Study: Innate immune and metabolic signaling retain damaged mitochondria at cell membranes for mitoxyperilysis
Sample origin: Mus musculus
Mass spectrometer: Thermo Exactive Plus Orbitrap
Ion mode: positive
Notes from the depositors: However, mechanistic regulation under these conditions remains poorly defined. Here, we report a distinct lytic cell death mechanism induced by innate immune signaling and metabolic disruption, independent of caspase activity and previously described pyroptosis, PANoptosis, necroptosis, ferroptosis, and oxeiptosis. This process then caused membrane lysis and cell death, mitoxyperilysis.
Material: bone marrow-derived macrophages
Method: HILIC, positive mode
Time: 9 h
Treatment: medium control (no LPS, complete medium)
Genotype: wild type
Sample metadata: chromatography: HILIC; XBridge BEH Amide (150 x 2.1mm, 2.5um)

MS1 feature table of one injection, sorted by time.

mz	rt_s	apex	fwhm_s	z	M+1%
165.127	276	2.5e5	20	-	-
112.063	278	2.5e6	9	-	-
474.268	278	2.3e6	11	-	-
433.780	278	1.4e6	16	2	51
724.964	278	1.3e6	9	2	78
434.031	278	1.2e6	18	-	-
578.038	278	1.2e6	18	3	139
504.575	278	7.8e5	16	2	59
347.426	278	7.6e5	16	-	-
347.225	278	4.3e5	16	-	-
347.627	278	3.6e5	13	-	-
93.045	278	3.0e5	32	-	-
483.646	280	3.0e6	9	3	90
362.986	280	2.0e6	9	2	44
292.191	280	1.9e6	7	-	-
363.236	280	1.9e6	16	-	-
292.442	280	1.6e6	7	-	-
128.107	280	1.2e6	16	-	-
437.267	280	1.1e6	7	-	-
393.754	280	9.3e5	9	-	-
287.146	280	7.4e5	9	-	-
531.660	280	6.0e5	16	3	119
655.396	280	5.0e5	13	-	-
223.063	280	4.8e5	16	-	-
169.086	280	3.4e5	36	-	-
117.110	280	2.9e5	32	-	-
851.394	283	3.4e6	11	1	53
473.264	283	3.2e6	11	-	-
175.133	283	3.2e6	11	-	-
503.324	283	3.0e6	9	-	-
326.253	283	2.6e6	9	-	-
330.227	283	2.3e6	9	-	-
177.112	283	2.2e6	11	-	-
453.167	283	1.9e6	11	1	26
397.200	283	1.4e6	9	1	19
295.117	283	1.3e6	9	-	-
413.195	283	1.3e6	11	-	-
289.140	283	1.2e6	13	-	-
428.242	283	9.8e5	9	-	-
513.808	283	9.6e5	16	2	65
